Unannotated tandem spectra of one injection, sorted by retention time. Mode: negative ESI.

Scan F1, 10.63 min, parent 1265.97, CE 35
m/z (Th)	rel. int.
1005.96	17
1105.91	100
1106.52	2
1129.31	16
1180.48	8
1197.40	25

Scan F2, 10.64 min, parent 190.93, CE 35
m/z (Th)	rel. int.
146.85	100

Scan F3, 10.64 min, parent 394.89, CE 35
m/z (Th)	rel. int.
190.97	27
258.84	30
307.26	2
326.33	10
326.93	100
348.29	6
349.27	11
351.44	3
365.28	4
377.21	3

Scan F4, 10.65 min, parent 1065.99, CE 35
m/z (Th)	rel. int.
906.08	100
973.33	9
981.59	13
996.36	4
997.55	6
1019.26	22

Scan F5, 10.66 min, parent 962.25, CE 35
m/z (Th)	rel. int.
580.07	60
747.67	100
893.87	86
915.54	68

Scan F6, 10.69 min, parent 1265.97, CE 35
m/z (Th)	rel. int.
1005.98	44
1106.09	100
1246.04	31

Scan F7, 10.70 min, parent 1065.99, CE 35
m/z (Th)	rel. int.
806.04	3
906.05	100
1046.29	8

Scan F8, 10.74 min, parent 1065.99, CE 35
m/z (Th)	rel. int.
652.80	3
851.90	7
906.12	100

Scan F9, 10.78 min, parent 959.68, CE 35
m/z (Th)	rel. int.
869.50	13
891.52	31
913.70	100
917.42	91
941.63	88

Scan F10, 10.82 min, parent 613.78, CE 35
m/z (Th)	rel. int.
477.87	14
479.64	9
490.00	18
545.65	10
555.19	10
568.16	100
595.79	12
598.69	9
604.39	25

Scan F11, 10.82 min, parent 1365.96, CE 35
m/z (Th)	rel. int.
689.05	65
1206.03	62
1297.28	100
1329.43	68

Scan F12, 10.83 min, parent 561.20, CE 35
m/z (Th)	rel. int.
324.15	29
470.97	10
472.99	10
476.85	10
486.87	4
492.65	21
494.05	18
498.82	8
504.78	22
514.98	100
534.89	8
537.90	22
542.82	22
543.83	7

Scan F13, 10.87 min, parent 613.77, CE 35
m/z (Th)	rel. int.
590.07	100

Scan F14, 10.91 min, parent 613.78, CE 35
m/z (Th)	rel. int.
459.85	14
467.81	58
530.24	18
552.62	23
557.70	83
567.87	36
570.63	12
581.58	48
587.87	16
590.40	100
595.92	99

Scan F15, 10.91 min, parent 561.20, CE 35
m/z (Th)	rel. int.
417.13	52
470.95	12
486.80	8
487.88	50
498.22	52
499.91	29
514.82	100
515.60	83
516.64	18
517.81	28
526.99	9

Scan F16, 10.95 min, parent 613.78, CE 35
m/z (Th)	rel. int.
343.02	26
469.91	37
522.91	88
529.86	86
539.95	45
558.69	43
567.94	97
569.86	98
585.96	58
589.93	66
592.64	29
595.72	72
596.82	100
604.64	89

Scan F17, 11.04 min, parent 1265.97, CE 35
m/z (Th)	rel. int.
1105.89	100
1177.36	4
1247.40	14

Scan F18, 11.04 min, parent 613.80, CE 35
m/z (Th)	rel. int.
513.81	21
523.97	4
540.75	17
567.75	6
570.65	37
591.09	100
592.75	5
595.62	25
604.87	53

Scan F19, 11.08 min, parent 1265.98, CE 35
m/z (Th)	rel. int.
1005.91	18
1105.98	100

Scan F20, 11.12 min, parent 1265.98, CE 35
m/z (Th)	rel. int.
1005.97	2
1105.81	100
1106.61	10

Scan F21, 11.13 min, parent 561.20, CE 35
m/z (Th)	rel. int.
426.75	13
444.97	25
458.83	8
470.85	11
492.40	13
494.94	9
514.78	100
515.97	9
524.87	7
525.61	34
543.78	12
546.80	11
551.97	4

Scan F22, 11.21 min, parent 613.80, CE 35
m/z (Th)	rel. int.
455.41	17
480.93	12
503.68	7
525.22	13
525.88	12
542.04	21
567.63	67
579.71	27
590.18	100
590.95	7
592.24	9
595.76	49

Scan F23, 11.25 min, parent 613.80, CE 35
m/z (Th)	rel. int.
476.70	22
519.81	12
523.69	23
539.57	21
567.14	18
567.90	52
570.81	14
578.45	100
582.78	11
590.37	85
595.59	13

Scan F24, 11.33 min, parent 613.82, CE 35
m/z (Th)	rel. int.
308.97	19
502.04	51
525.52	33
539.78	38
567.29	100
568.04	34
583.73	44
599.99	12
604.10	94
613.82	39

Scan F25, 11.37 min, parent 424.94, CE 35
m/z (Th)	rel. int.
184.84	6
340.32	6
352.86	11
357.09	20
380.66	100
388.22	4
401.36	14
411.27	6
424.80	18

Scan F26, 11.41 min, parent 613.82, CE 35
m/z (Th)	rel. int.
495.05	43
499.95	16
523.50	37
530.01	15
539.40	44
545.96	78
568.12	47
569.03	33
569.76	55
571.09	20
577.18	90
578.06	33
585.70	31
591.49	100
595.82	25
603.24	46
604.58	19
609.80	22

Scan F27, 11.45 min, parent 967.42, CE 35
m/z (Th)	rel. int.
805.95	43
867.28	65
946.11	100

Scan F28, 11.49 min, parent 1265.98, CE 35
m/z (Th)	rel. int.
1006.01	29
1105.93	100
1176.20	6
1238.21	9

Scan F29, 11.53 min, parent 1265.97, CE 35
m/z (Th)	rel. int.
1005.93	9
1105.91	100

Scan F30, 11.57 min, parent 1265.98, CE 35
m/z (Th)	rel. int.
1005.98	11
1010.00	9
1106.05	100

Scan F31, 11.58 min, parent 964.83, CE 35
m/z (Th)	rel. int.
567.36	75
942.04	100

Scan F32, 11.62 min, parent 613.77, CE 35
m/z (Th)	rel. int.
522.76	36
545.84	11
567.78	9
569.23	25
591.08	100
604.83	44

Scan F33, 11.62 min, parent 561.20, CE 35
m/z (Th)	rel. int.
333.13	42
493.08	14
494.06	16
498.79	49
514.99	18
516.98	13
517.89	35
524.47	32
528.88	58
537.68	79
539.86	37
541.92	100
542.72	44
543.88	91
552.04	96

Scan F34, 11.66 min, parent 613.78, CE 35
m/z (Th)	rel. int.
399.28	66
522.94	26
543.95	34
566.87	25
567.73	50
570.57	56
590.88	96
594.89	31
595.73	100
599.78	38

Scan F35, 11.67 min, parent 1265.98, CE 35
m/z (Th)	rel. int.
1007.24	25
1105.99	100
1106.89	55

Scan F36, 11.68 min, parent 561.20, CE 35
m/z (Th)	rel. int.
441.22	12
487.66	21
493.82	10
515.73	100
516.97	10
524.90	41
534.51	43
538.43	35
541.83	20
546.05	15
547.89	28

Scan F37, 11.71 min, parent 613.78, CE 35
m/z (Th)	rel. int.
521.88	20
526.20	18
553.05	15
558.77	16
567.71	32
573.31	48
575.37	100
576.68	42
581.32	25
595.56	12
604.43	42
613.92	12

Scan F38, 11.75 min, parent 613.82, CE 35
m/z (Th)	rel. int.
566.86	100
567.92	28
570.04	97
582.10	79
591.68	13
605.00	31

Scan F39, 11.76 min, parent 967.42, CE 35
m/z (Th)	rel. int.
807.06	100
921.47	58
935.93	51
952.09	55

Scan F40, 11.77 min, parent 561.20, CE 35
m/z (Th)	rel. int.
432.56	8
491.82	9
492.68	45
514.87	100
520.97	56
533.03	23
540.13	59
542.91	19
543.99	7
547.88	33

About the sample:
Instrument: LTQ-FT (Thermo Fisher Scientific)
Sample: a blank or control run
Project: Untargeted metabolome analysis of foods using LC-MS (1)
